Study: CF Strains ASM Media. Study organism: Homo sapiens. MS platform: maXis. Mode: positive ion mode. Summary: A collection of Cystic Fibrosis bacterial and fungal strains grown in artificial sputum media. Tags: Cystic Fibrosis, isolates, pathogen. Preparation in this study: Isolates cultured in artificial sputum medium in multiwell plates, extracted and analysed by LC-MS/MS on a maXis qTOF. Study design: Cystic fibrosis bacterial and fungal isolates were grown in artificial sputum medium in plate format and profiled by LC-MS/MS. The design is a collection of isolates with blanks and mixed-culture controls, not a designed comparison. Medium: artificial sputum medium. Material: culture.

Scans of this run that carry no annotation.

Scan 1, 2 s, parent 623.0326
289.942: 99
333.948: 94
393.970: 247
413.983: 158
415.973: 90
455.990: 170
457.986: 115
475.996: 186
477.990: 450
540.007: 719
541.010: 103
558.018: 230
559.020: 114
623.034: 1000

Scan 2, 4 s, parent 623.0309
289.941: 72
290.925: 77
331.954: 93
351.964: 109
393.971: 154
414.965: 58
415.975: 150
455.984: 169
475.994: 117
477.991: 172
540.005: 830
541.004: 69
558.014: 287
623.033: 1000

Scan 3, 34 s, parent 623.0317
125.990: 103
247.930: 133
331.956: 176
393.972: 140
413.974: 152
415.974: 192
455.985: 198
457.976: 171
475.991: 317
477.990: 484
478.990: 103
540.005: 902
558.021: 244
623.030: 1000

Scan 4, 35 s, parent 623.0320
268.982: 88
289.949: 105
331.954: 194
351.962: 137
393.973: 346
413.972: 108
455.985: 88
457.988: 95
475.991: 263
477.989: 402
540.005: 1000
541.008: 231
558.018: 235
623.031: 846

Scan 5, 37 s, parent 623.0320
186.964: 111
331.952: 107
351.963: 117
353.953: 88
393.970: 159
413.981: 132
415.973: 79
455.988: 99
475.994: 191
477.992: 396
540.005: 943
541.003: 109
558.013: 339
623.030: 1000

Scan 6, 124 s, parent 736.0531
114.891: 102
115.037: 225
136.064: 107
390.994: 111
512.784: 123
531.081: 98
534.986: 157
541.933: 111
547.845: 159
592.696: 146
621.806: 116
622.024: 134
644.010: 1000
645.010: 239

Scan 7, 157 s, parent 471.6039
86.100: 144
109.048: 142
112.047: 151
135.078: 136
136.061: 647
136.100: 165
137.083: 138
150.073: 235
152.057: 1000
186.111: 138
241.079: 144
250.094: 134
297.147: 144
312.051: 157

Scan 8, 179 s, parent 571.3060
132.079: 90
133.062: 80
171.079: 94
197.121: 80
213.084: 163
215.139: 193
227.099: 81
230.116: 1000
231.117: 121
243.133: 92
244.139: 123
312.679: 88
431.177: 94
487.271: 85

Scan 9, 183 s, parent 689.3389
230.075: 365
242.110: 448
311.132: 370
312.961: 381
357.141: 354
377.193: 735
456.208: 795
460.247: 481
462.202: 431
474.218: 1000
478.249: 431
543.240: 724
561.254: 641
646.291: 448

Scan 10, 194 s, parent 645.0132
129.108: 410
132.097: 397
145.866: 385
165.127: 378
228.116: 404
246.127: 404
275.820: 391
301.153: 429
369.166: 397
465.269: 385
472.241: 705
586.209: 391
643.379: 660
645.008: 1000

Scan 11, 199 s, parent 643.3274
166.081: 354
171.114: 369
189.128: 359
214.118: 354
229.155: 1000
250.182: 364
252.148: 318
260.156: 426
282.164: 313
352.149: 308
455.209: 318
472.244: 667
546.221: 323
643.329: 615

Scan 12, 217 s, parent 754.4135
136.071: 145
137.053: 154
181.077: 149
216.130: 156
249.121: 154
343.183: 142
395.223: 216
398.935: 145
450.336: 181
544.276: 1000
544.372: 140
545.281: 190
546.281: 193
754.420: 679

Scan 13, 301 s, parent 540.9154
152.996: 235
210.066: 397
211.077: 313
231.107: 197
268.142: 173
352.946: 558
354.946: 663
355.948: 344
379.031: 639
380.031: 261
381.033: 1000
442.929: 261
460.044: 183
540.914: 390

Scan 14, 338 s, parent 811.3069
184.069: 52
218.966: 59
327.894: 54
396.984: 55
409.162: 83
409.663: 56
425.135: 1000
426.138: 472
427.133: 223
428.139: 59
428.264: 55
435.940: 57
625.002: 55
660.789: 53

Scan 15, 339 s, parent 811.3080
316.891: 117
325.688: 137
342.318: 123
365.098: 105
388.201: 103
409.160: 162
425.137: 1000
425.230: 125
426.136: 164
427.137: 325
459.269: 131
720.300: 119
723.002: 107
809.598: 115

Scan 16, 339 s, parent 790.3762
93.074: 188
97.031: 143
105.070: 637
121.070: 143
170.085: 168
173.047: 134
267.124: 247
387.181: 789
388.188: 195
404.213: 213
405.217: 138
409.162: 1000
410.162: 134
429.186: 134

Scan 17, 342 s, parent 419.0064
146.059: 485
263.953: 166
276.938: 168
286.990: 258
289.009: 948
290.013: 227
293.007: 220
301.007: 166
307.019: 447
308.020: 215
320.997: 1000
322.001: 473
332.976: 329
333.981: 194

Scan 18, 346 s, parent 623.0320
282.279: 107
331.953: 154
351.960: 142
393.974: 112
413.984: 138
415.969: 184
455.987: 143
475.991: 167
477.991: 285
540.006: 1000
541.006: 134
558.016: 375
559.012: 112
623.032: 611

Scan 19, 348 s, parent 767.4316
229.110: 56
335.217: 71
337.234: 252
338.237: 54
372.209: 44
433.207: 40
453.188: 1000
453.281: 42
453.349: 40
454.189: 241
466.501: 48
470.670: 41
486.385: 40
537.108: 55

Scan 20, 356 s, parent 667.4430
273.030: 125
335.189: 465
351.215: 397
352.215: 159
353.197: 1000
354.207: 238
359.220: 125
371.206: 226
372.214: 121
376.215: 140
622.024: 147
629.405: 148
631.420: 550
632.418: 382

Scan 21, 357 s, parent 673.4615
289.004: 96
294.939: 82
317.202: 138
320.990: 87
333.992: 178
337.232: 111
341.205: 573
342.204: 168
357.202: 94
358.210: 90
359.218: 1000
360.150: 94
360.218: 305
377.976: 170

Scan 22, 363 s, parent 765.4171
86.098: 111
129.104: 119
184.070: 131
189.792: 94
279.234: 94
280.261: 99
319.106: 87
335.213: 230
337.236: 145
357.173: 94
444.223: 83
453.188: 1000
454.188: 254
489.072: 81

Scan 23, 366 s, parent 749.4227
335.221: 105
336.226: 32
437.194: 1000
438.197: 281
439.197: 53

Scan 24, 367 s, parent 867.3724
437.194: 131
438.194: 37
453.167: 1000
454.172: 218
455.165: 111

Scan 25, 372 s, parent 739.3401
184.080: 56
192.894: 53
202.118: 56
298.125: 55
324.142: 58
419.013: 63
437.129: 54
437.192: 1000
438.194: 412
438.254: 54
439.200: 62
573.909: 57
586.035: 61
737.502: 263

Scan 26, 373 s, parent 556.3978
98.989: 80
164.987: 67
171.146: 73
244.168: 1000
244.210: 69
245.174: 91
272.201: 115
275.155: 66
288.116: 75
291.192: 156
354.303: 69
379.972: 89
437.177: 107
438.208: 68

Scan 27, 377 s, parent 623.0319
125.989: 126
212.916: 141
247.930: 130
274.932: 168
393.972: 134
413.976: 160
455.987: 319
475.997: 191
477.990: 336
539.882: 124
540.009: 751
541.013: 151
558.019: 340
623.032: 1000

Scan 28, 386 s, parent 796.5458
127.014: 239
184.074: 248
199.061: 326
321.305: 222
406.999: 226
428.067: 235
478.974: 226
515.389: 243
572.672: 230
596.248: 226
738.991: 265
754.986: 235
793.256: 283
796.549: 1000

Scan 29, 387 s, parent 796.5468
116.924: 260
146.090: 252
175.137: 192
177.124: 244
181.125: 222
261.025: 218
263.201: 211
338.284: 241
380.903: 211
498.809: 207
586.950: 196
609.180: 196
793.592: 229
796.549: 1000

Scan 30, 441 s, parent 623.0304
99.994: 103
264.266: 111
289.944: 124
352.941: 103
393.968: 172
413.980: 187
415.975: 185
455.987: 115
475.995: 140
477.990: 255
540.006: 1000
541.018: 141
558.016: 261
623.030: 746

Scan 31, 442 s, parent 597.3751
301.138: 209
302.144: 50
319.223: 1000
320.227: 336
321.234: 42
595.382: 94

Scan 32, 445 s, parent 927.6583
89.058: 117
90.013: 99
146.977: 101
279.795: 101
319.220: 99
341.205: 284
488.276: 101
627.379: 102
631.149: 102
631.422: 1000
632.422: 714
633.421: 256
923.006: 127
924.045: 118

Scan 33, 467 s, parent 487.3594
149.009: 78
176.091: 102
181.106: 74
213.110: 76
256.141: 82
318.293: 81
343.209: 89
355.210: 141
358.244: 76
369.158: 75
436.514: 74
451.873: 75
471.351: 86
487.357: 1000

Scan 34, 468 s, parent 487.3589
119.079: 62
121.103: 117
209.121: 60
211.121: 67
242.281: 66
286.185: 102
296.336: 67
315.388: 73
341.182: 76
355.263: 67
391.344: 84
401.312: 70
448.241: 67
487.358: 1000

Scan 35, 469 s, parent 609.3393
152.141: 62
177.129: 73
184.072: 223
212.130: 64
243.216: 73
259.115: 64
285.191: 60
308.259: 83
311.254: 107
321.240: 58
323.231: 72
467.387: 97
607.802: 71
609.339: 1000

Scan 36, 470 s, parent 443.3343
124.087: 99
154.979: 84
174.087: 108
196.141: 82
204.113: 84
283.263: 161
283.298: 85
284.264: 90
300.289: 141
316.219: 91
340.331: 148
341.327: 146
426.374: 105
443.334: 1000

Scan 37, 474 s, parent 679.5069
151.039: 85
151.112: 65
235.201: 74
297.239: 74
321.249: 61
322.239: 64
326.168: 70
349.267: 76
350.278: 113
350.341: 59
351.249: 1000
352.254: 280
635.415: 59
677.407: 67

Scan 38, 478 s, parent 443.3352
109.108: 60
133.071: 76
180.965: 66
181.961: 69
184.949: 71
214.908: 69
259.067: 72
282.265: 71
283.255: 76
284.257: 62
319.977: 75
330.249: 66
340.319: 79
443.335: 1000

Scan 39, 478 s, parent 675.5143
151.147: 153
204.019: 125
270.190: 133
309.941: 125
319.228: 213
321.238: 1000
345.249: 135
350.983: 121
375.259: 135
377.265: 278
377.314: 135
378.273: 187
379.280: 211
401.268: 209

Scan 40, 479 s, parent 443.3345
99.078: 87
102.088: 82
120.081: 87
121.100: 91
166.133: 75
223.017: 96
242.284: 82
268.204: 76
325.207: 81
333.055: 82
337.375: 69
340.309: 70
369.200: 84
443.335: 1000

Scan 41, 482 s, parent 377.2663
86.096: 728
93.068: 1000
110.063: 674
110.086: 717
121.103: 750
126.059: 696
143.092: 685
181.106: 772
182.079: 848
195.096: 739
195.123: 674
237.138: 685
269.223: 880
377.271: 837

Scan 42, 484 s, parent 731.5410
107.085: 62
124.996: 62
184.073: 489
185.075: 139
319.102: 66
320.998: 61
375.302: 83
377.264: 1000
378.267: 386
379.268: 105
380.348: 76
429.313: 67
591.532: 180
592.537: 66

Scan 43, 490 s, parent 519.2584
149.055: 87
163.146: 119
211.098: 102
251.048: 124
284.108: 98
307.105: 97
308.759: 103
337.218: 94
363.174: 95
364.174: 108
508.727: 94
517.264: 92
517.320: 106
519.258: 1000

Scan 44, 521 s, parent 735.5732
86.102: 49
112.085: 42
127.018: 49
184.074: 1000
185.077: 216
229.120: 42
239.246: 38
337.200: 40
369.224: 38
375.280: 44
379.282: 509
380.285: 125
381.292: 46
591.536: 106

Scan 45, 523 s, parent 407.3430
124.112: 94
125.017: 110
184.071: 453
186.073: 96
264.267: 420
293.302: 101
295.167: 99
314.218: 120
328.301: 112
339.353: 127
364.225: 99
373.211: 114
405.298: 125
407.341: 1000

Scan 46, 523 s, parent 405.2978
107.087: 329
121.066: 335
122.067: 435
123.080: 500
143.087: 329
150.988: 353
182.080: 629
183.096: 382
209.110: 376
261.167: 329
264.267: 1000
368.395: 335
403.317: 382
405.293: 465

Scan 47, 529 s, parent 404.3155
102.094: 288
120.079: 1000
121.064: 456
121.081: 416
125.003: 341
128.914: 336
149.058: 398
184.072: 818
185.078: 429
187.151: 270
219.107: 319
239.240: 305
264.262: 314
304.172: 412

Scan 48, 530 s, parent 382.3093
95.086: 134
122.096: 120
148.069: 146
159.066: 203
160.066: 144
172.075: 203
173.083: 207
184.074: 232
186.094: 128
214.131: 134
241.194: 130
291.270: 132
380.293: 128
382.308: 1000

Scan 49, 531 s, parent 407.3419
79.058: 49
94.023: 49
151.108: 47
154.054: 47
184.074: 295
185.072: 48
203.179: 48
246.979: 63
250.176: 66
264.269: 141
266.170: 55
299.111: 55
349.175: 53
407.342: 1000

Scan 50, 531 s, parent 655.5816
83.114: 87
117.089: 147
151.144: 87
233.173: 101
307.199: 95
339.286: 1000
340.291: 302
342.296: 87
376.293: 92
453.345: 95
567.328: 87
569.224: 93
611.931: 89
653.436: 90

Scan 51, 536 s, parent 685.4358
111.119: 110
138.137: 117
144.097: 101
184.074: 302
255.089: 117
279.224: 99
310.115: 125
339.285: 101
440.201: 114
496.260: 161
519.250: 101
633.584: 107
666.530: 121
685.437: 1000

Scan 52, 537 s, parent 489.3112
95.088: 129
135.080: 125
183.999: 116
190.124: 106
283.120: 104
286.038: 106
307.102: 115
363.180: 125
379.167: 107
395.350: 120
430.282: 115
487.214: 127
487.373: 140
489.312: 1000

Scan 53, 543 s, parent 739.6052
184.074: 148
381.297: 1000
382.301: 219
383.301: 53
558.477: 41
682.480: 52
683.488: 41

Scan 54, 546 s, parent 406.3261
83.053: 617
123.124: 442
125.001: 900
133.957: 542
137.128: 442
145.068: 458
242.842: 467
264.256: 1000
276.057: 475
285.685: 483
343.802: 467
355.303: 600
360.325: 458
388.204: 475

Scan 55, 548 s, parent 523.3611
95.088: 166
153.094: 126
185.079: 159
215.123: 134
235.054: 134
242.281: 143
313.282: 174
425.187: 281
481.246: 1000
481.296: 140
482.253: 608
519.411: 126
521.345: 130
523.362: 845

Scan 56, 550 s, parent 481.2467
94.081: 152
170.154: 88
175.016: 92
177.084: 88
241.190: 91
249.149: 92
291.079: 95
295.160: 95
311.282: 105
425.184: 204
426.185: 88
464.352: 88
479.539: 95
481.245: 1000

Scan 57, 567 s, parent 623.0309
252.268: 195
264.267: 480
282.281: 164
331.953: 242
373.963: 310
413.977: 203
415.966: 231
455.993: 161
475.993: 280
477.986: 540
478.993: 202
540.005: 1000
558.012: 354
623.032: 984

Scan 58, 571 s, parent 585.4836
113.057: 145
190.168: 145
205.151: 152
236.154: 178
261.170: 157
283.269: 180
303.219: 183
304.151: 157
360.335: 157
381.198: 141
466.294: 150
558.004: 152
565.407: 152
585.482: 1000

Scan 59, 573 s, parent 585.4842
86.093: 108
176.088: 124
186.119: 108
196.174: 116
200.125: 112
265.268: 118
303.227: 108
305.244: 291
349.854: 126
381.143: 112
567.659: 126
571.355: 116
583.555: 122
585.484: 1000

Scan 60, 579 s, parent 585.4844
107.081: 53
208.128: 58
242.283: 94
252.274: 54
263.165: 53
283.258: 73
303.229: 188
304.278: 58
305.243: 58
323.214: 66
350.253: 51
431.462: 54
583.346: 78
585.485: 1000

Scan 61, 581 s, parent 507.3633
120.061: 197
132.111: 236
133.084: 175
170.107: 242
250.031: 189
251.129: 172
254.246: 178
283.190: 169
309.324: 175
491.333: 172
492.700: 186
504.458: 178
505.404: 503
507.366: 1000

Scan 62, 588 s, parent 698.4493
87.044: 1000
145.085: 362
156.094: 241
184.073: 548
200.121: 452
203.129: 347
229.138: 241
233.177: 269
242.300: 241
255.154: 337
262.167: 306
287.183: 424
319.208: 306
698.450: 693

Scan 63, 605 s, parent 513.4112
133.094: 110
148.110: 144
190.141: 112
212.174: 119
256.262: 136
291.073: 112
307.151: 110
345.162: 149
347.906: 153
401.216: 180
458.284: 151
499.311: 125
511.389: 140
513.410: 1000

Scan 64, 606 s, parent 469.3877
115.053: 145
146.913: 150
147.117: 128
151.118: 167
157.925: 120
244.117: 128
311.295: 126
336.813: 113
425.304: 124
438.016: 117
440.294: 137
466.383: 117
467.420: 126
469.388: 1000

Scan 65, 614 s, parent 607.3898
92.918: 80
306.284: 92
345.160: 83
354.338: 76
439.208: 119
495.263: 1000
495.339: 101
496.267: 338
497.277: 96
551.335: 371
552.328: 165
553.346: 88
604.409: 102
607.394: 175

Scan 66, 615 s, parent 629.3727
87.043: 125
117.087: 131
157.119: 193
212.090: 117
262.257: 149
264.270: 177
280.221: 139
327.254: 129
359.220: 133
415.238: 111
425.332: 123
460.906: 115
626.439: 107
629.370: 1000

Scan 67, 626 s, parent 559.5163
87.045: 91
130.158: 90
167.064: 85
181.120: 94
299.066: 86
364.174: 127
452.342: 78
475.292: 80
515.317: 126
533.102: 80
556.576: 108
557.460: 90
557.596: 86
559.517: 1000

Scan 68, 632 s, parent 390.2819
134.062: 99
134.093: 89
134.907: 88
137.070: 99
149.023: 168
164.015: 93
165.026: 164
166.025: 86
232.193: 85
266.322: 99
336.087: 90
344.322: 90
388.403: 177
390.283: 1000

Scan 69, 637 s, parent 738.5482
112.119: 46
125.001: 100
134.088: 45
157.124: 48
184.074: 340
185.078: 56
313.267: 68
429.289: 50
485.320: 48
494.313: 45
599.510: 50
735.447: 152
736.502: 56
738.549: 1000

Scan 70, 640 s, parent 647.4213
149.096: 130
178.173: 129
262.254: 324
263.254: 192
264.268: 743
265.268: 163
280.260: 205
281.817: 125
282.276: 178
535.289: 163
536.307: 182
591.355: 359
645.394: 136
647.420: 1000

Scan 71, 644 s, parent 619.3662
254.280: 246
264.270: 360
282.277: 254
331.946: 277
351.968: 394
393.975: 545
395.987: 242
455.987: 515
540.009: 1000
541.030: 288
558.007: 477
573.355: 371
592.459: 314
619.363: 943

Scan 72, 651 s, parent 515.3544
72.069: 126
135.115: 216
174.018: 128
249.199: 120
257.266: 120
262.259: 150
283.261: 212
285.282: 111
285.813: 117
398.781: 124
426.793: 153
471.421: 117
473.374: 128
515.350: 1000

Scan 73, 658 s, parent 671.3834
100.086: 198
117.092: 128
157.122: 132
198.125: 164
229.168: 134
238.119: 123
283.263: 115
339.287: 119
435.350: 123
438.981: 132
455.328: 123
509.266: 138
669.531: 140
671.383: 1000

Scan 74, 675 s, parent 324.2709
94.064: 68
100.016: 72
112.021: 120
113.019: 64
114.021: 75
114.038: 61
118.033: 81
120.044: 68
126.035: 66
172.047: 70
200.063: 65
233.984: 65
282.318: 67
324.271: 1000

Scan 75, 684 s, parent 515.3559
144.081: 114
247.239: 112
270.985: 133
326.288: 114
327.308: 125
357.260: 116
393.215: 133
408.795: 127
469.307: 131
478.192: 127
513.298: 108
513.419: 182
513.518: 122
515.360: 1000

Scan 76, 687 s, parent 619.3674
179.100: 148
264.264: 233
331.939: 148
353.961: 156
357.305: 159
415.968: 265
422.284: 175
493.253: 175
540.007: 707
558.011: 278
559.017: 164
573.372: 243
616.579: 275
619.363: 1000

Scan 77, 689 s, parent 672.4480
87.047: 86
90.978: 78
157.122: 76
218.196: 79
283.254: 76
337.251: 86
394.331: 74
429.211: 100
440.365: 81
513.351: 82
559.332: 81
629.371: 1000
630.376: 515
631.425: 78

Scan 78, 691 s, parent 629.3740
117.089: 88
159.142: 93
233.179: 118
387.207: 106
396.292: 100
529.978: 100
533.421: 93
552.325: 88
566.483: 110
567.434: 92
593.258: 93
603.846: 121
627.545: 115
629.373: 1000

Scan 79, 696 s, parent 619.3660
289.950: 253
311.942: 247
353.957: 274
456.001: 294
457.979: 236
476.000: 388
477.987: 469
503.446: 216
515.326: 236
540.004: 476
558.024: 301
616.568: 307
617.444: 209
619.367: 1000

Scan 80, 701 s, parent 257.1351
106.040: 108
119.073: 89
129.929: 112
130.061: 84
133.050: 89
144.047: 89
146.060: 203
147.067: 371
175.063: 1000
186.055: 313
187.059: 110
188.070: 247
231.107: 94
240.281: 98

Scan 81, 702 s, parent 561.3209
80.049: 218
121.002: 127
243.203: 144
252.269: 215
262.250: 211
264.267: 463
265.307: 174
273.187: 130
515.321: 176
517.325: 245
558.487: 224
559.382: 1000
559.518: 352
561.323: 576

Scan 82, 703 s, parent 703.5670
115.082: 111
133.093: 109
184.072: 1000
184.103: 119
245.148: 131
245.229: 113
265.232: 129
364.326: 123
461.403: 115
575.480: 125
605.548: 218
700.587: 107
701.414: 166
703.569: 113

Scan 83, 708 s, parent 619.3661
115.961: 256
209.931: 229
264.269: 366
393.976: 317
415.972: 313
435.988: 248
477.994: 244
523.518: 324
530.395: 229
540.001: 489
558.015: 271
559.615: 237
617.578: 324
619.364: 1000

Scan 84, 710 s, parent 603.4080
96.957: 123
97.105: 132
109.104: 156
115.072: 115
123.044: 141
139.107: 143
142.166: 125
202.124: 125
264.270: 624
265.276: 129
354.223: 123
433.377: 115
474.299: 127
603.404: 1000

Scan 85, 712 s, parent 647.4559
177.127: 105
182.082: 108
233.222: 192
264.274: 128
405.706: 105
479.270: 221
535.331: 582
536.341: 413
576.496: 243
591.397: 423
593.410: 142
601.537: 123
608.423: 1000
609.421: 147

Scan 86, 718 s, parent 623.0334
183.059: 192
187.121: 231
290.922: 205
388.252: 225
423.953: 231
455.987: 215
475.998: 254
477.993: 479
516.311: 205
540.006: 518
558.022: 241
619.361: 261
619.448: 251
623.033: 1000

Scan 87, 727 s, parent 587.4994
89.060: 167
97.066: 134
130.160: 145
194.995: 151
201.108: 140
301.219: 136
302.237: 189
328.225: 169
329.256: 160
380.278: 154
452.392: 165
530.461: 143
585.468: 143
587.494: 1000

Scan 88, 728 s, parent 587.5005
109.100: 163
301.217: 160
305.243: 285
327.236: 142
329.237: 163
380.275: 130
385.140: 132
427.247: 181
429.240: 148
485.443: 158
584.478: 186
585.525: 224
585.613: 142
587.498: 1000

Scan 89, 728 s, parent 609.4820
141.936: 48
293.227: 47
326.689: 45
327.227: 1000
328.231: 156
330.234: 45
414.120: 69
415.007: 52
428.918: 50
441.237: 45
457.281: 46
475.291: 54
571.022: 53
609.481: 366

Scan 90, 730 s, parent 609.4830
87.045: 72
119.955: 62
124.094: 63
184.077: 78
256.883: 79
268.295: 69
311.303: 115
327.226: 1000
328.231: 216
329.234: 105
446.288: 60
606.423: 79
607.477: 90
609.477: 360

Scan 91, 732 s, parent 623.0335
232.294: 246
237.099: 254
373.972: 262
455.990: 338
469.068: 246
477.991: 404
540.005: 381
558.018: 373
583.457: 323
584.485: 254
619.609: 362
620.382: 346
621.415: 319
623.035: 1000
